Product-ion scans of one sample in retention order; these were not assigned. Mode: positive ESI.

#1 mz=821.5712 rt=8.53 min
158.127	7
447.291	2
496.329	2
583.390	2
685.440	33
686.443	15
687.448	5
783.537	2
783.780	3
802.889	76
803.225	100
803.560	62
803.896	28
804.228	8
804.568	3
805.051	3
805.292	4
805.544	6
805.795	3
806.045	3
806.295	2
817.567	7
817.782	2
817.900	26
818.029	3
818.235	25
818.569	13
818.908	5
819.556	8
819.806	14
820.054	13
821.566	32

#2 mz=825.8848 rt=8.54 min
686.439	5
802.888	47
803.222	58
803.556	37
803.891	21
804.226	9
804.560	3
805.543	2
821.897	6
822.235	66
822.569	100
822.904	69
823.239	37
823.573	15
823.909	6

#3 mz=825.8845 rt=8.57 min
686.438	4
802.887	46
803.222	55
803.555	37
803.889	19
804.224	9
804.555	3
805.789	2
821.897	5
822.234	64
822.569	100
822.903	70
823.238	34
823.573	16
823.906	6

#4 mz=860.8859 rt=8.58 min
802.886	79
803.221	100
803.555	68
803.891	38
804.224	19
804.563	6
804.892	2
812.218	2
819.552	3
819.801	5
820.055	4
820.299	3
822.231	3
822.578	2
822.906	2
830.820	2
836.911	4
837.244	10
837.582	5
837.915	3
841.238	4
841.580	7
841.817	4
841.914	4
842.062	3
842.252	2
842.312	2
842.574	3
856.933	3
857.081	3
857.265	4
857.589	3

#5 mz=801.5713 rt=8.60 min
117.058	51
175.106	57
313.184	43
380.236	52
389.240	46
409.257	49
438.280	100
438.782	42
447.285	54
467.307	66
496.323	74
525.346	83
554.368	78
583.390	60
612.413	42
737.507	46
757.517	55
757.762	59
758.015	50
783.028	47
783.280	70
783.531	94
783.777	54
784.026	60
784.283	47
797.792	49
797.876	52
798.039	71
798.290	92
798.539	94
798.783	51
799.029	61
799.532	68
799.758	58

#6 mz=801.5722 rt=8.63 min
175.109	36
186.101	46
389.244	61
409.261	54
438.280	72
447.285	50
467.303	87
467.805	36
496.332	59
496.830	39
525.346	47
554.370	58
583.394	47
612.413	42
641.439	41
757.512	42
757.766	37
758.017	37
783.281	72
783.531	100
783.779	73
783.877	39
795.540	36
797.786	44
797.889	44
798.038	60
798.212	56
798.292	81
798.540	72
798.788	44
799.038	40
799.283	38
799.520	44

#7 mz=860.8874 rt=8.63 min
802.888	90
803.223	100
803.558	74
803.892	37
804.228	15
804.563	7
804.893	2
810.554	3
812.227	3
812.553	2
812.887	3
819.552	4
819.803	6
820.051	5
820.299	4
822.236	4
822.568	3
822.907	2
836.916	10
837.249	11
837.580	9
837.915	4
841.244	3
841.586	8
841.811	2
841.922	6
842.072	3
842.249	4
842.319	3
842.585	4
845.568	3
845.826	2
856.931	3
857.075	5
857.265	4
857.809	2

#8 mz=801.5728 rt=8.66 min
186.102	35
380.239	34
389.241	33
409.261	51
438.282	58
438.786	33
447.286	38
467.304	70
467.804	34
496.325	61
496.831	59
505.332	39
525.349	42
554.876	31
583.389	32
612.917	37
641.435	31
757.765	58
758.010	33
758.276	32
783.031	41
783.283	55
783.537	89
783.779	79
784.030	59
795.545	38
797.793	61
797.880	42
798.042	100
798.218	53
798.288	81
798.545	88
798.777	47
799.270	37
799.516	57

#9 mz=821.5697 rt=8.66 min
158.128	5
389.240	2
438.284	2
438.787	3
447.295	3
467.304	3
496.330	4
525.347	3
554.366	3
583.390	2
612.412	2
685.438	16
686.445	6
783.031	3
783.531	3
783.776	2
802.889	74
803.223	100
803.559	68
803.890	26
804.224	12
804.560	4
805.043	3
805.297	3
805.548	6
805.792	3
809.047	2
817.559	3
817.900	18
818.029	2
818.236	14
818.565	7
819.552	11
819.804	21
820.057	19
821.566	44

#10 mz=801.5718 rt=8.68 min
117.059	38
175.108	36
186.101	48
389.240	64
409.259	49
438.280	59
467.306	42
496.322	40
525.347	75
525.849	52
554.369	37
554.867	38
583.391	32
612.412	61
621.417	33
679.459	39
699.475	37
737.505	37
757.764	35
758.015	46
758.265	38
783.029	68
783.281	70
783.530	100
783.779	68
784.034	46
797.790	46
797.877	43
798.041	75
798.222	44
798.287	87
798.545	93
798.788	42
799.023	51
799.273	48
799.522	37

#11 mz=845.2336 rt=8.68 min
685.439	6
783.532	3
802.888	26
803.222	34
803.558	22
803.891	12
804.225	7
805.046	3
805.289	5
805.544	5
805.788	5
808.797	3
821.562	16
821.901	22
822.235	84
822.571	100
822.907	67
823.241	41
823.575	16
823.912	5
830.556	4
830.814	6
831.063	7
831.315	5
831.564	4
841.247	11
841.583	59
841.819	8
841.919	73
842.066	9
842.253	62
842.585	32
842.818	5
842.919	15
843.280	6
843.539	5

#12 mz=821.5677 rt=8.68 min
117.060	2
158.128	4
380.239	2
389.242	2
409.255	3
438.285	4
467.305	4
496.322	3
525.346	4
554.370	4
685.441	16
686.441	7
783.024	3
783.282	4
783.533	4
783.780	5
802.889	80
803.223	100
803.557	68
803.893	24
804.227	9
804.562	3
805.044	2
805.302	4
805.543	5
805.794	5
808.800	3
817.566	4
817.899	15
818.234	12
818.564	7
818.903	4
819.554	17
819.805	20
820.056	23
821.566	44

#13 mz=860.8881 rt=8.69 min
794.791	2
802.888	77
803.223	100
803.556	70
803.892	35
804.226	14
804.559	4
804.892	3
819.801	6
820.055	7
820.301	5
820.805	3
822.238	3
822.571	5
822.906	4
836.913	8
837.249	13
837.582	8
837.915	5
841.248	5
841.580	11
841.808	2
841.919	10
842.073	3
842.248	9
842.326	3
842.585	6
845.316	2
845.573	3
856.827	3
856.931	4
857.076	3
857.254	4
857.586	5
857.808	2
858.056	3

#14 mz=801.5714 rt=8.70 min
380.239	39
389.246	38
409.259	52
438.283	43
447.289	39
467.301	56
467.804	52
496.322	41
505.330	46
525.348	61
525.849	44
554.367	47
583.385	31
612.411	31
621.415	34
679.460	33
737.505	33
757.513	43
757.766	45
758.010	33
761.508	39
783.025	46
783.278	83
783.527	100
783.780	48
784.028	52
797.877	60
798.035	89
798.212	53
798.293	97
798.543	94
798.789	48
799.026	61
799.265	41
799.515	37
799.771	33

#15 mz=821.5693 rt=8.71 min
158.127	4
380.236	3
409.261	3
438.279	5
438.789	3
467.304	5
496.324	3
525.347	4
554.369	4
583.391	3
612.415	3
685.437	16
686.440	9
783.282	5
783.524	5
783.782	4
802.889	81
803.222	100
803.559	59
803.892	28
804.228	10
805.293	4
805.542	3
805.791	3
806.037	3
808.803	3
817.898	15
818.237	11
818.566	6
818.905	4
819.552	15
819.802	22
820.055	27
821.564	47

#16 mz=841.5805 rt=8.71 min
438.282	4
794.284	4
794.539	6
794.787	9
795.034	4
795.280	3
802.888	11
803.221	11
803.562	9
803.893	4
805.300	3
809.049	3
812.555	3
817.559	4
817.899	6
818.234	4
818.578	3
820.059	3
820.810	4
821.565	13
821.898	21
822.235	93
822.569	100
822.904	60
823.240	34
823.574	13
823.910	5
830.553	3
837.241	4
837.579	17
837.914	25
838.247	15
838.587	8
839.543	3
841.581	78

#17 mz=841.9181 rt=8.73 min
783.534	2
783.777	3
784.212	2
794.282	4
794.789	4
795.028	3
797.547	3
798.044	3
802.885	11
803.221	9
803.556	7
803.897	3
805.291	3
805.549	4
806.041	3
808.795	2
812.214	2
817.564	3
817.900	4
818.232	4
819.809	3
821.562	11
821.899	17
822.236	76
822.570	100
822.906	66
823.240	31
823.577	15
823.909	4
830.806	3
831.057	4
837.577	4
837.912	11
838.248	9
838.573	5
841.919	90

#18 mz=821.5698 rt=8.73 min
157.076	3
158.126	3
380.236	3
389.241	3
409.260	3
438.279	5
467.303	5
467.804	4
496.327	3
525.348	6
554.361	4
685.439	13
686.437	6
758.019	3
783.282	3
783.535	3
783.780	3
784.027	3
797.553	3
802.889	78
803.223	100
803.559	69
803.891	27
804.228	8
804.567	3
805.292	4
805.545	5
809.045	3
817.552	4
817.898	12
818.234	11
818.564	5
819.553	16
819.805	30
820.054	29
821.564	49

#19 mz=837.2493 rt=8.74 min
467.304	4
496.326	3
583.894	4
685.437	44
686.440	21
687.445	4
783.538	5
794.035	6
794.284	11
794.536	11
794.785	8
795.034	5
797.785	5
802.888	6
803.229	8
812.223	15
812.553	18
812.887	16
813.230	5
817.563	4
817.904	4
819.549	9
819.803	12
820.051	10
820.301	7
820.558	6
821.558	4
822.244	4
834.062	8
834.310	14
834.563	8
834.811	8
835.062	6
835.313	4
835.568	6
837.247	100

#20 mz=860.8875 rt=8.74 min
802.888	78
803.222	100
803.559	71
803.895	33
804.225	14
804.560	7
810.542	3
819.556	3
819.803	8
820.058	8
820.304	6
820.550	4
822.237	4
822.566	5
822.905	3
823.238	3
836.911	12
837.246	17
837.579	11
837.917	7
841.245	4
841.580	16
841.829	3
841.919	13
842.253	15
842.585	6
842.920	3
845.317	3
845.569	6
845.824	3
856.831	5
856.927	7
857.077	5
857.260	8
857.317	3
857.588	5

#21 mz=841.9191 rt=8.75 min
467.306	3
784.028	2
794.283	4
794.536	2
794.787	3
795.046	4
795.284	3
798.031	3
802.884	5
803.221	8
803.556	6
803.900	4
805.293	2
805.546	3
805.789	3
812.557	3
817.897	3
818.233	2
819.802	2
820.064	3
821.563	10
821.900	15
822.235	87
822.571	100
822.905	65
823.057	2
823.239	33
823.571	12
823.911	5
830.818	3
837.582	3
837.915	5
838.250	11
838.576	6
840.320	3
841.918	98

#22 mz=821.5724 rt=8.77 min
158.127	5
186.101	4
313.186	4
389.244	4
409.256	4
438.281	5
447.289	4
467.304	4
496.326	6
496.825	3
554.367	3
612.410	3
685.436	19
686.443	6
737.508	3
783.276	4
783.530	6
783.781	4
802.888	72
803.222	100
803.558	60
803.893	25
804.232	7
805.292	5
805.541	3
805.792	4
809.050	4
817.551	4
817.898	10
818.231	11
818.558	5
819.552	18
819.805	29
820.055	31
821.561	38

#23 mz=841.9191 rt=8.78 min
409.259	2
438.276	2
794.287	3
794.539	4
794.786	3
795.044	2
795.539	2
797.787	3
798.286	2
802.889	6
803.229	6
803.558	4
803.890	2
812.554	2
817.893	2
819.809	3
820.310	2
821.566	7
821.899	10
822.237	78
822.571	96
822.907	56
823.241	31
823.576	9
823.904	3
830.817	2
831.056	2
837.917	6
838.251	10
838.580	4
838.919	2
840.090	2
840.345	2
841.919	100

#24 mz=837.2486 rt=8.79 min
117.060	4
215.125	4
409.264	4
496.323	4
612.418	4
685.439	43
686.441	23
687.442	4
783.529	4
794.047	4
794.288	14
794.533	10
794.788	8
795.043	7
795.286	4
797.795	4
802.892	5
812.220	9
812.554	12
812.888	9
817.570	4
817.902	4
819.553	11
819.806	8
820.059	11
820.305	9
820.560	5
820.813	4
834.068	7
834.310	13
834.562	13
834.816	9
835.059	6
835.295	4
835.566	5
837.250	100

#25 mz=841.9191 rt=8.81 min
447.287	2
467.804	2
783.536	2
794.535	2
794.785	2
795.036	2
797.540	2
798.037	2
802.889	6
803.223	5
803.552	2
809.047	2
817.896	2
819.805	2
820.053	2
820.302	2
821.563	8
821.900	11
822.235	73
822.571	83
822.906	54
823.241	31
823.571	12
823.912	4
837.579	3
837.914	7
838.248	9
838.583	4
838.919	2
840.334	3
841.917	100

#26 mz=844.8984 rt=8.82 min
783.533	3
802.886	9
803.223	11
803.560	5
803.888	5
808.802	2
821.565	6
821.899	10
822.235	61
822.570	75
822.905	50
823.240	28
823.575	14
823.907	4
830.556	2
830.809	3
831.060	4
840.916	6
841.244	19
841.582	85
841.814	3
841.918	100
842.064	3
842.253	69
842.585	42
842.809	3
842.920	19
843.047	3
843.272	5

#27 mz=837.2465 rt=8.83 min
117.060	4
409.260	4
438.280	4
467.304	4
496.330	5
525.349	5
554.370	4
583.392	4
685.438	32
686.438	16
687.451	5
794.033	6
794.281	6
794.538	10
794.785	8
795.040	5
797.795	4
798.035	3
803.221	3
812.221	8
812.557	10
812.893	6
819.551	8
819.797	8
820.049	14
820.303	9
820.556	6
822.232	5
822.567	4
834.063	7
834.314	12
834.567	13
834.811	9
835.066	8
835.540	7
837.246	100

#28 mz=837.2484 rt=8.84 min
380.241	4
467.805	4
685.437	46
686.443	19
687.446	4
737.505	4
783.531	6
794.035	7
794.289	8
794.537	11
794.786	9
795.037	5
797.539	4
798.032	5
798.282	4
812.217	9
812.553	11
812.894	6
813.224	6
813.553	4
819.554	8
819.807	15
820.054	14
820.305	10
820.551	5
822.239	6
822.569	4
834.056	8
834.319	10
834.567	14
834.813	15
835.060	9
835.318	6
835.551	4
837.248	100

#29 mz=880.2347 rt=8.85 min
685.434	2
802.889	9
803.221	11
803.557	6
803.892	5
804.240	2
819.808	2
820.043	2
820.309	2
821.565	6
821.897	7
822.237	85
822.570	100
822.905	65
823.240	33
823.574	15
823.907	7
829.564	3
834.058	2
834.561	3
836.919	2
837.240	3
837.581	3
841.596	2
842.258	2
842.577	2
851.928	3
856.265	6
856.591	11
856.927	7
857.259	3
867.600	2
878.583	2

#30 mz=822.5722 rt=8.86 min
117.059	1
158.127	1
380.235	1
409.261	1
438.281	1
447.287	1
467.306	1
467.807	1
496.329	1
496.826	1
525.346	1
525.851	1
583.391	1
583.893	1
670.456	1
685.437	3
686.442	1
783.027	1
783.280	1
783.531	1
783.777	1
802.891	9
803.224	12
803.560	8
803.892	4
804.225	1
808.797	1
809.055	1
819.554	3
819.802	5
820.055	6
820.305	4
820.558	3
820.801	2
821.030	1
822.572	100

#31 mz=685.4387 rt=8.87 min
685.438	100

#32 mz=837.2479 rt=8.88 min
175.109	3
380.232	3
467.306	6
496.329	4
612.410	4
685.437	40
686.443	22
687.444	5
783.536	4
794.030	7
794.288	11
794.539	6
794.787	11
795.032	4
798.297	4
812.218	7
812.562	8
812.892	7
813.212	4
819.551	10
819.805	16
820.056	16
820.307	8
820.562	6
820.803	4
822.228	6
834.065	9
834.318	14
834.566	15
834.814	12
835.065	8
835.305	7
835.546	8
837.246	100

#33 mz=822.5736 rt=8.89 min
117.060	1
158.127	1
380.239	1
389.243	1
409.263	1
438.285	1
447.288	1
467.307	1
496.324	1
525.347	1
525.852	1
554.372	2
563.380	1
583.394	1
612.414	1
685.440	3
686.439	1
783.033	1
783.283	1
783.529	1
783.786	1
795.550	1
802.891	8
803.226	8
803.559	5
803.893	3
804.234	1
808.552	1
819.558	3
819.807	6
820.058	6
820.305	4
820.556	3
820.808	2
821.049	1
822.573	100

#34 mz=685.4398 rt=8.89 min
685.439	100

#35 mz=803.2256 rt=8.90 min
157.077	1
215.124	1
409.255	1
438.286	1
447.288	1
467.306	2
496.331	1
555.375	1
757.514	1
757.767	1
758.029	1
758.263	1
758.521	1
761.767	1
762.015	1
768.532	1
777.863	1
783.033	2
783.282	3
783.534	5
783.782	3
784.028	2
784.283	2
787.032	1
787.282	1
787.780	1
795.555	1
799.525	1
800.019	1
801.539	1
803.225	100

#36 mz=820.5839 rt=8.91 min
158.127	11
186.101	15
380.239	13
409.261	20
438.279	20
438.787	11
447.288	14
467.306	20
496.327	25
505.333	12
525.346	19
554.368	13
563.376	11
583.391	17
670.458	12
685.438	43
686.441	20
783.279	24
783.535	26
783.780	19
795.551	10
802.892	76
803.227	100
803.561	54
803.892	16
817.553	14
817.896	14
818.233	16
818.565	13

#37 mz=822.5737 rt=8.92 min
158.126	1
175.110	1
380.236	1
409.261	1
438.282	1
447.288	1
467.308	1
467.805	1
496.329	1
496.827	1
505.335	1
525.351	1
554.368	1
554.870	1
583.390	1
685.441	3
686.446	1
783.030	1
783.280	1
783.533	1
783.784	1
802.892	5
803.228	6
803.559	4
803.894	2
804.224	1
808.801	1
809.046	1
819.557	3
819.808	5
820.057	6
820.306	4
820.560	3
820.807	2
821.042	1
822.574	100

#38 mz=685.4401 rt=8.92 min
685.440	100

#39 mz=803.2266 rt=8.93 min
117.061	1
409.261	1
467.300	2
496.322	1
525.345	2
554.368	1
757.529	2
757.759	2
758.027	1
758.271	1
758.523	1
761.513	1
761.767	1
762.013	1
765.515	1
777.545	1
783.027	3
783.280	5
783.533	5
783.779	4
784.032	4
784.277	1
784.537	1
787.038	2
787.281	1
799.516	2
799.771	1
800.019	1
801.531	1
803.225	100

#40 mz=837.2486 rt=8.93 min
117.059	5
389.245	3
409.258	3
438.787	4
447.285	4
525.348	3
554.371	5
685.440	38
686.442	14
687.451	3
728.520	3
794.290	6
794.542	11
794.788	6
795.047	4
797.786	6
798.299	5
812.221	3
812.552	5
812.883	4
819.556	9
819.804	17
820.058	16
820.307	7
820.557	6
820.800	4
822.233	7
822.907	3
834.066	9
834.318	15
834.569	16
834.817	13
835.065	7
835.312	6
835.548	6
837.249	100

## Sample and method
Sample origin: Paenibacillus
Instrument: impact HD
Medium: BHI
Material: bacterial culture extract
Time: 48 h
Study: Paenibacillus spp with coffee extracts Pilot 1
